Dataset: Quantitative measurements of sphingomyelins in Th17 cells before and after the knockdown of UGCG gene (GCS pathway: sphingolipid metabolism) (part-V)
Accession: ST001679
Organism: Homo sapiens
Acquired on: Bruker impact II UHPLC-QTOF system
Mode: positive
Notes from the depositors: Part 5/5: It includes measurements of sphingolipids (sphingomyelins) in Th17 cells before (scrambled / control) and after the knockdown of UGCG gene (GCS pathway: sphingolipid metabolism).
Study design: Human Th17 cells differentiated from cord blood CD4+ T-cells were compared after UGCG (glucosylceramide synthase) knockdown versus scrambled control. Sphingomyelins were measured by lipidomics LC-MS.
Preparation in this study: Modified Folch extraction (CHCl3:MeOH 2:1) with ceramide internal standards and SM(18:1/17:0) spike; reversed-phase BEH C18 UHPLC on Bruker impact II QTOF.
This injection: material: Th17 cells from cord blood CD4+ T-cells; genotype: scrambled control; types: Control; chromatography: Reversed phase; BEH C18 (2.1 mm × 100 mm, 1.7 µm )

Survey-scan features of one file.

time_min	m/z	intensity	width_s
9.61	941.785	8.6e2	14
9.61	892.533	7.5e2	113
9.61	894.841	9.0e2	13
9.63	658.506	1.5e3	513
9.63	368.422	1.4e3	116
9.63	535.332	9.6e2	30
9.65	270.313	1.2e3	52
9.67	736.569	7.7e2	9
9.68	981.815	1.1e3	12
9.68	960.887	9.8e2	9
9.69	333.297	1.1e3	59
9.70	524.363	7.5e2	14
9.71	565.552	2.2e3	6
9.72	859.745	3.5e3	4
9.72	537.523	7.8e2	5
9.72	843.772	1.3e3	4
9.77	934.871	1.5e3	11
9.78	955.800	2.1e3	10
9.80	935.875	9.0e2	12
9.81	623.450	8.2e2	66
9.86	266.922	7.8e2	74
9.89	913.811	1.4e3	5
9.90	929.785	5.5e3	6
9.90	908.857	4.9e3	5
9.90	399.247	9.5e2	60
9.93	360.292	1.4e3	120
9.93	543.839	8.8e2	12
9.93	811.556	7.9e2	99
9.93	510.294	7.8e2	64
9.94	549.413	8.5e2	72
9.95	470.417	8.7e2	28
9.96	579.357	7.6e2	10
9.98	422.211	1.8e3	127
9.98	434.382	8.0e2	39
9.99	524.361	8.2e2	17
9.99	547.399	7.9e2	84
10.01	943.801	1.4e3	11
10.03	412.304	2.4e3	132
10.03	922.872	9.7e2	11
10.03	288.216	9.4e2	9
10.05	328.382	8.8e2	92
10.06	803.112	7.8e2	56
10.09	569.359	7.6e2	8
10.10	382.272	2.6e3	123
10.10	291.054	9.5e2	259
10.10	1087.831	8.6e2	5
10.11	1071.857	8.9e2	5
10.14	275.004	7.9e2	19
10.15	383.275	1.0e3	123
10.15	428.276	3.3e3	129
10.15	397.307	9.0e2	76
10.15	659.509	7.8e2	60
10.15	564.355	7.7e2	80
10.16	984.834	1.0e3	13
10.16	393.293	8.3e2	154
10.18	429.277	9.9e2	124
10.19	347.313	8.1e2	313
10.20	332.295	1.3e3	139
10.20	371.256	8.9e2	45
10.21	962.902	9.8e2	11
10.21	553.366	7.5e2	71
10.23	983.830	1.2e3	12
10.24	695.514	1.3e3	4
10.24	363.073	1.1e3	37
10.25	711.489	8.9e2	4
10.25	289.037	8.8e2	32
10.26	454.242	1.0e3	114
10.28	1085.873	1.8e3	7
10.28	1101.846	1.5e3	7
10.28	1080.916	1.0e3	6
10.28	275.255	7.7e2	32
10.29	446.374	8.6e2	71
10.29	571.426	8.1e2	130
10.30	371.238	7.5e2	4
10.32	275.004	7.8e2	20
10.33	936.888	2.1e3	6
10.33	488.355	8.2e2	102
10.33	941.842	8.0e2	6
10.34	957.816	3.2e3	6
10.34	518.230	7.8e2	78
10.35	192.885	1.4e3	35
10.37	281.902	8.8e2	54
10.37	885.796	8.6e2	10
10.39	337.041	8.7e2	50
10.39	725.551	7.6e2	9
10.39	703.506	7.6e2	52
10.41	256.939	9.6e2	31
10.42	804.484	7.9e2	220
10.43	240.964	2.1e3	9
10.43	593.436	1.0e3	15
10.44	308.952	7.6e2	24
10.45	515.848	1.2e3	16
10.45	894.443	8.1e2	10
10.46	430.910	1.5e3	16
10.46	461.876	9.6e2	28
10.46	449.859	9.3e2	24
10.46	759.535	7.6e2	27
10.46	681.491	7.6e2	38
10.47	880.427	1.4e3	43
10.47	736.570	9.0e2	17
10.47	971.831	8.3e2	18
10.47	498.897	8.2e2	33
10.48	620.432	9.0e2	85
10.48	877.129	8.5e2	48
10.48	471.204	7.7e2	76
10.48	266.923	8.2e2	17
10.49	451.219	8.8e2	16
10.50	244.876	1.5e3	83
10.50	234.915	1.4e3	79
10.50	1111.694	9.7e2	17
10.50	327.900	8.3e2	58
10.51	453.193	1.2e3	18
10.51	380.874	7.8e2	21
10.52	254.905	5.4e3	171
10.52	813.444	1.5e3	17
10.52	534.797	8.7e2	22
10.53	311.886	2.9e3	18
10.53	359.295	2.5e3	123
10.53	341.839	2.0e3	14
10.53	393.889	1.0e3	21
10.53	268.920	7.9e2	14
10.54	396.824	1.5e3	8
10.54	395.848	1.2e3	15
10.54	455.192	8.8e2	11
10.54	329.859	8.4e2	112
10.54	343.837	2.7e3	19
10.54	447.861	1.6e3	23
10.54	320.822	9.8e2	14
10.54	442.335	9.0e2	80
10.54	597.139	8.9e2	15
10.55	243.900	2.5e3	11
10.55	257.915	1.4e3	15
10.55	277.876	1.2e3	10
10.55	611.153	7.7e2	87
10.56	379.874	2.2e3	19
10.56	398.822	1.7e3	8
10.56	327.860	1.7e3	25
10.56	269.963	8.4e2	15
10.56	814.443	8.2e2	9
10.57	828.414	2.0e3	15
10.57	322.845	1.7e3	14
10.57	279.874	1.0e3	11
10.57	245.899	1.0e3	20
10.57	259.913	8.5e2	28
10.58	212.894	4.6e3	412
10.58	237.909	4.3e3	415
10.58	324.843	1.9e3	36
10.58	467.209	1.4e3	17
10.58	744.451	1.1e3	14
10.58	532.798	1.1e3	12
10.58	267.965	9.2e2	19
10.58	275.255	8.8e2	38
10.59	210.896	2.8e3	404
10.59	615.483	8.7e2	389
10.59	444.329	8.1e2	47
10.59	529.153	8.2e2	9
10.59	759.535	7.8e2	267
10.60	812.441	2.7e3	14
10.60	384.331	1.1e3	12
10.61	577.332	7.7e2	48
10.62	214.893	1.8e3	373
10.62	829.417	1.1e3	18
10.62	288.216	9.2e2	85
10.64	896.402	1.7e3	347
10.64	284.292	1.2e3	13
10.64	236.914	1.4e3	304
10.64	326.842	8.1e2	343
10.64	455.348	7.7e2	13
10.65	325.318	8.2e2	30
10.66	306.225	1.3e3	17
10.66	897.404	1.2e3	67
10.66	881.430	8.8e2	277
10.69	611.190	9.6e2	103
10.69	371.256	9.5e2	91
10.70	326.206	9.3e2	18
10.70	405.348	8.0e2	90
10.73	279.091	1.9e3	575
10.73	515.409	8.5e2	30
10.73	910.418	7.8e2	73
10.75	226.103	8.0e2	193
10.75	553.367	7.8e2	33
10.75	470.417	7.8e2	290
10.75	434.382	7.5e2	9
10.77	910.453	7.9e2	44
10.79	387.231	1.2e3	41
10.80	580.417	8.8e2	58
10.80	280.160	7.7e2	28
10.81	398.246	2.0e3	273
10.81	563.439	7.6e2	23
10.82	736.571	8.7e2	10
10.86	660.485	1.2e3	30
10.86	986.851	1.2e3	6
10.86	877.130	1.0e3	154
10.87	453.244	3.3e3	266
10.87	964.919	1.2e3	7
10.88	985.846	1.9e3	6
10.90	616.459	1.6e3	28
10.93	513.415	1.0e3	90
10.94	484.381	1.5e3	29
10.94	293.015	8.8e2	119
